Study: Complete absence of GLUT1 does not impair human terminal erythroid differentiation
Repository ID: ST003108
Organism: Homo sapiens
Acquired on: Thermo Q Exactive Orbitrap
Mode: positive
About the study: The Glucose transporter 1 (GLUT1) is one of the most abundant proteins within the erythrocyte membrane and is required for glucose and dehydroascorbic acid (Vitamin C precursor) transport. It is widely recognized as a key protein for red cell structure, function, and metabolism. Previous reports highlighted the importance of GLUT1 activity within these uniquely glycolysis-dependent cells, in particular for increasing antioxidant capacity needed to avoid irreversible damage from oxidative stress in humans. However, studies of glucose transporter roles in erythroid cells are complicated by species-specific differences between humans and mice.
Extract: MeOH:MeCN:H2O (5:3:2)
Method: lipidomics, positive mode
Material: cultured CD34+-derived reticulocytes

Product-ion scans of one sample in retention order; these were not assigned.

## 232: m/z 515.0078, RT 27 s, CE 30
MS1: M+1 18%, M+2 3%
m/z: 92.103; 104.993; 167.983; 186.995; 268.915; 268.998; 304.033; 412.783; 413.260; 453.348; 469.752
rel. int.: 88; 875; 43; 999; 62; 492; 46; 41; 42; 56; 43

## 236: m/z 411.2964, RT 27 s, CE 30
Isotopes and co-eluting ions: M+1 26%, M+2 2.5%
m/z: 59.061; 104.993; 117.025; 145.118; 247.003; 291.215; 352.183; 352.223
rel. int.: 50; 124; 48; 49; 51; 139; 81; 999

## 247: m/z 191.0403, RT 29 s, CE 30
m/z: 96.010; 97.965; 135.081; 149.023; 164.126; 167.056; 191.040
rel. int.: 72; 61; 178; 999; 63; 150; 608

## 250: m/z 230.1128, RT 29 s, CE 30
m/z: 58.066; 58.381; 99.745; 100.558; 189.086
rel. int.: 114; 111; 115; 110; 999

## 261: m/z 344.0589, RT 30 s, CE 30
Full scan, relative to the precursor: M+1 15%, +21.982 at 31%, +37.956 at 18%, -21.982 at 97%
m/z: 79.930; 92.102; 152.032; 170.042; 215.016; 307.285; 344.057
rel. int.: 288; 612; 600; 999; 755; 327; 991

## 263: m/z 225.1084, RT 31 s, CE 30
m/z: 92.102; 101.009; 104.993; 119.019; 124.025; 137.030; 142.035; 160.046; 161.066; 164.930; 179.076
rel. int.: 59; 148; 113; 520; 90; 152; 999; 258; 333; 106; 184

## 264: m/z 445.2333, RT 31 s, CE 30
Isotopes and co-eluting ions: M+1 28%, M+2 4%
m/z: 55.683; 59.061; 92.105; 146.571; 148.635; 370.997
rel. int.: 46; 999; 52; 40; 48; 52

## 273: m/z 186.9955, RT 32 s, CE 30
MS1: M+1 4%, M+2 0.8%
m/z: 104.993
rel. int.: 999

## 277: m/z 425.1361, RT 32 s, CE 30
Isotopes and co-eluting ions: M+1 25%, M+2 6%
m/z: 92.102; 96.922; 104.003; 113.867; 120.966; 260.832; 386.096; 425.135
rel. int.: 598; 999; 433; 388; 437; 480; 537; 762

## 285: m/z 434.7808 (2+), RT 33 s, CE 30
m/z: 62.681; 72.290; 78.570; 92.104; 99.706; 102.092; 109.630; 114.891; 123.117; 187.706; 202.107; 227.361; 252.979; 284.186; 334.727; 336.497; 430.574; 434.778; 519.879
rel. int.: 119; 128; 115; 180; 132; 866; 121; 130; 583; 153; 488; 156; 162; 149; 999; 137; 142; 675; 161

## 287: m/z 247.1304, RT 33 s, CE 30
m/z: 82.946; 92.104; 104.993; 130.163; 164.930; 168.900; 186.912; 213.007
rel. int.: 347; 111; 999; 67; 285; 67; 86; 64

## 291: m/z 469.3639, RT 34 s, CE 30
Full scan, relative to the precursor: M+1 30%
m/z: 61.922; 102.092; 112.112; 168.175; 230.779; 237.774; 265.854; 316.003; 469.362
rel. int.: 298; 711; 542; 999; 309; 308; 309; 343; 572

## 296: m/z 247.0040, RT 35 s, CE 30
m/z: 53.945; 82.945; 92.105; 104.993; 164.930; 186.910
rel. int.: 44; 330; 94; 999; 345; 70

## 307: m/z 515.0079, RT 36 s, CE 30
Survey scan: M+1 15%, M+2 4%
m/z: 57.013; 57.016; 104.993; 186.995; 268.998; 485.519
rel. int.: 70; 60; 693; 999; 473; 72

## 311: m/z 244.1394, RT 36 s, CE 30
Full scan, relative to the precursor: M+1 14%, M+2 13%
m/z: 91.953; 92.104; 101.009; 119.019; 137.030; 142.035; 143.054; 160.046; 161.066; 179.076; 184.082; 203.053; 235.847
rel. int.: 40; 71; 255; 999; 241; 600; 45; 176; 818; 425; 88; 152; 50

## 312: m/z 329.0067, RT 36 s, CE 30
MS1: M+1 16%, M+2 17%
m/z: 65.895; 92.101; 98.985; 104.993; 145.866; 155.080; 184.995; 186.911; 247.003; 261.718
rel. int.: 95; 106; 378; 999; 85; 95; 95; 211; 193; 93

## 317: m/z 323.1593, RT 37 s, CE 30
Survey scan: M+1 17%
m/z: 109.029; 127.039; 207.005; 323.159
rel. int.: 18; 22; 14; 999

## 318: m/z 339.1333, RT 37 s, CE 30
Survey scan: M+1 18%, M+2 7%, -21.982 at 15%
m/z: 92.104; 181.946; 231.098; 339.133
rel. int.: 27; 16; 15; 999

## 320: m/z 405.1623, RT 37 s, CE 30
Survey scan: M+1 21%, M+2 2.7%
m/z: 323.159
rel. int.: 999

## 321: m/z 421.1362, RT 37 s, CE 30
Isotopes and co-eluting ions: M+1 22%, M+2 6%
m/z: 142.948; 323.159; 339.133; 361.115
rel. int.: 71; 89; 999; 53

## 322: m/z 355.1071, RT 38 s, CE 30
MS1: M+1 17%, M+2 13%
m/z: 73.048; 92.104; 103.076; 164.930; 171.059; 188.148; 355.106
rel. int.: 38; 79; 41; 130; 37; 42; 999

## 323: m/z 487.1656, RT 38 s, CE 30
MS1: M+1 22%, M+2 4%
m/z: 323.159
rel. int.: 999

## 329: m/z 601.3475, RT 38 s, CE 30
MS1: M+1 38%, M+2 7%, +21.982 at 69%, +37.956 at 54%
m/z: 323.159
rel. int.: 999

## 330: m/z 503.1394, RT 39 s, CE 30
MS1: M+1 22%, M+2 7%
m/z: 92.101; 92.106; 164.931; 323.160; 339.133; 361.114
rel. int.: 49; 74; 44; 262; 999; 82

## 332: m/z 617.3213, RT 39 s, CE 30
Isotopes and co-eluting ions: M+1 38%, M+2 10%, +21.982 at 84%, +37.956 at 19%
m/z: 92.100; 92.106; 120.883; 171.120; 339.133; 406.259
rel. int.: 106; 80; 52; 55; 999; 52

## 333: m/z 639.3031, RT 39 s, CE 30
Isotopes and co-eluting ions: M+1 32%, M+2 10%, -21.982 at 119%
m/z: 79.967; 137.019; 142.993; 159.067; 184.928; 270.860; 339.133; 414.949; 528.937; 557.964; 639.304
rel. int.: 54; 78; 65; 66; 65; 60; 999; 76; 67; 69; 74

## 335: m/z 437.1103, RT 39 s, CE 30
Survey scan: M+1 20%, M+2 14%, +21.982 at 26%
m/z: 67.968; 335.154; 339.134; 355.106; 377.089
rel. int.: 74; 201; 235; 999; 162

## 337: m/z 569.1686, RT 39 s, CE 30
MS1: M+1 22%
m/z: 92.101; 92.106; 154.050; 323.159; 344.357; 405.161; 569.169
rel. int.: 130; 135; 63; 999; 87; 152; 111

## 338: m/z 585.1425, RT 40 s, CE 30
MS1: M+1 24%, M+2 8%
m/z: 88.936; 95.993; 161.022; 323.157; 326.718; 339.135
rel. int.: 143; 134; 137; 360; 158; 999

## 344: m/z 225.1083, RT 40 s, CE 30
m/z: 101.009; 119.019; 124.025; 137.030; 142.035; 160.045; 161.066; 164.930; 179.077
rel. int.: 197; 579; 111; 205; 999; 234; 375; 46; 224

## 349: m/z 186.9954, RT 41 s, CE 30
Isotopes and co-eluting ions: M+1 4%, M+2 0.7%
m/z: 98.985; 104.993
rel. int.: 42; 999

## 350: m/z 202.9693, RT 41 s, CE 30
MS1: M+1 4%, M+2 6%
m/z: 55.927; 62.982; 75.051; 89.993; 92.102; 101.009; 119.019; 120.966; 137.029; 154.081; 161.066; 179.076
rel. int.: 51; 62; 63; 59; 91; 181; 999; 317; 416; 64; 184; 194

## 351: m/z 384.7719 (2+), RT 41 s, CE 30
m/z: 62.061; 73.987; 81.071; 84.081; 92.104; 98.309; 102.092; 104.187; 118.066; 123.117; 132.373; 142.948; 145.071; 199.172; 202.107; 210.673; 221.406; 226.019; 284.184; 384.772; 585.373; 684.154
rel. int.: 58; 46; 64; 63; 121; 48; 999; 42; 42; 176; 41; 58; 46; 49; 83; 46; 51; 48; 98; 257; 195; 60

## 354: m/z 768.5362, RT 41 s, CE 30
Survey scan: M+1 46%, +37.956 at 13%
m/z: 61.049; 100.959; 102.092; 153.008; 179.074; 184.169; 287.999; 289.861; 302.162; 385.267; 768.530
rel. int.: 110; 118; 999; 158; 144; 142; 133; 147; 157; 244; 477

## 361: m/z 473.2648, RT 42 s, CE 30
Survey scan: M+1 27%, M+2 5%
m/z: 59.061
rel. int.: 999

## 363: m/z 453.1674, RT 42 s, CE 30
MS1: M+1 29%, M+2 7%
m/z: 50.898; 92.103; 232.851; 302.715; 347.697; 443.217; 453.165
rel. int.: 124; 204; 148; 130; 181; 165; 999

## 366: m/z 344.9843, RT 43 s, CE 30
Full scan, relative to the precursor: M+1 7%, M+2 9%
m/z: 92.101; 92.106; 104.993; 192.889; 225.004; 262.981
rel. int.: 140; 118; 999; 80; 78; 256

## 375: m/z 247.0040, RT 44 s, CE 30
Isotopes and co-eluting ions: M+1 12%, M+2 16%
m/z: 56.061; 82.946; 92.103; 98.079; 104.993; 164.930; 181.977
rel. int.: 66; 202; 152; 84; 999; 211; 92

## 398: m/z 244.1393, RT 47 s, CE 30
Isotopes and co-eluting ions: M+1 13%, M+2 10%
m/z: 92.104; 101.009; 107.021; 119.019; 124.025; 137.029; 142.035; 143.055; 160.045; 161.030; 161.066; 179.076; 203.053; 217.107
rel. int.: 70; 320; 42; 999; 93; 237; 650; 81; 133; 46; 908; 381; 58; 43

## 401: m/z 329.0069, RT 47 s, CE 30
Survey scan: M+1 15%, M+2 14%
m/z: 104.993; 121.898; 247.003; 289.919; 299.336
rel. int.: 999; 117; 135; 117; 134

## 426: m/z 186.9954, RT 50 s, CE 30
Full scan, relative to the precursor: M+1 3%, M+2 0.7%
m/z: 98.985; 104.993; 140.995
rel. int.: 55; 999; 56

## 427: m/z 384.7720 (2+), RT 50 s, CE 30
m/z: 62.061; 62.338; 81.070; 92.102; 102.092; 108.324; 123.117; 126.638; 128.107; 184.169; 193.138; 202.108; 284.184; 334.726; 384.771; 450.447; 585.371
rel. int.: 89; 73; 190; 261; 999; 76; 293; 82; 103; 87; 115; 275; 123; 126; 710; 112; 218

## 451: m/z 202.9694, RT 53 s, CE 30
m/z: 92.105; 101.009; 119.019; 120.966; 122.991; 127.911; 137.030; 161.066; 179.076
rel. int.: 97; 237; 999; 176; 72; 68; 549; 231; 270

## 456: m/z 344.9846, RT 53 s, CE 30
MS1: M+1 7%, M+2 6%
m/z: 50.053; 60.892; 95.918; 104.993; 117.115; 126.120; 163.926; 220.968; 264.124; 341.260
rel. int.: 118; 160; 136; 999; 150; 145; 147; 176; 155; 164

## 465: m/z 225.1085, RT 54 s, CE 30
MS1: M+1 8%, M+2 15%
m/z: 101.009; 119.019; 124.025; 137.029; 142.035; 160.045; 161.066; 179.076; 184.082
rel. int.: 162; 569; 131; 203; 999; 276; 312; 206; 51

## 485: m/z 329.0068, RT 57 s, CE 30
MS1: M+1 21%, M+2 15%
m/z: 59.062; 64.025; 98.984; 104.993; 273.838; 296.312
rel. int.: 196; 169; 203; 999; 306; 217

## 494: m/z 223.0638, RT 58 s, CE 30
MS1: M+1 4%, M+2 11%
m/z: 98.976; 131.104; 149.022; 153.923; 187.132; 223.064
rel. int.: 337; 216; 318; 249; 207; 999

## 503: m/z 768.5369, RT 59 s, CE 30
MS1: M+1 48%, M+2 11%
m/z: 84.082; 92.103; 102.092; 184.169; 267.054; 374.898; 385.271; 448.098; 626.814; 690.413; 768.531
rel. int.: 465; 599; 986; 909; 501; 559; 907; 480; 557; 501; 999

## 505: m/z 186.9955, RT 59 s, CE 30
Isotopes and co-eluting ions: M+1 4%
m/z: 58.078; 79.888; 98.985; 104.993; 106.034; 140.995; 155.885
rel. int.: 55; 52; 159; 999; 60; 96; 54

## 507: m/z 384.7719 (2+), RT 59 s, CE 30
m/z: 54.035; 71.735; 92.101; 102.092; 136.396; 148.270; 151.493; 180.609; 219.139; 313.153; 384.771; 565.348; 585.374
rel. int.: 212; 203; 278; 999; 232; 218; 230; 236; 251; 258; 574; 278; 340

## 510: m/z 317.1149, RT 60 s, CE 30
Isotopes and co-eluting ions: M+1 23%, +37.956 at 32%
m/z: 61.479; 66.680; 70.744; 75.730; 198.084; 221.609
rel. int.: 730; 765; 751; 846; 999; 787
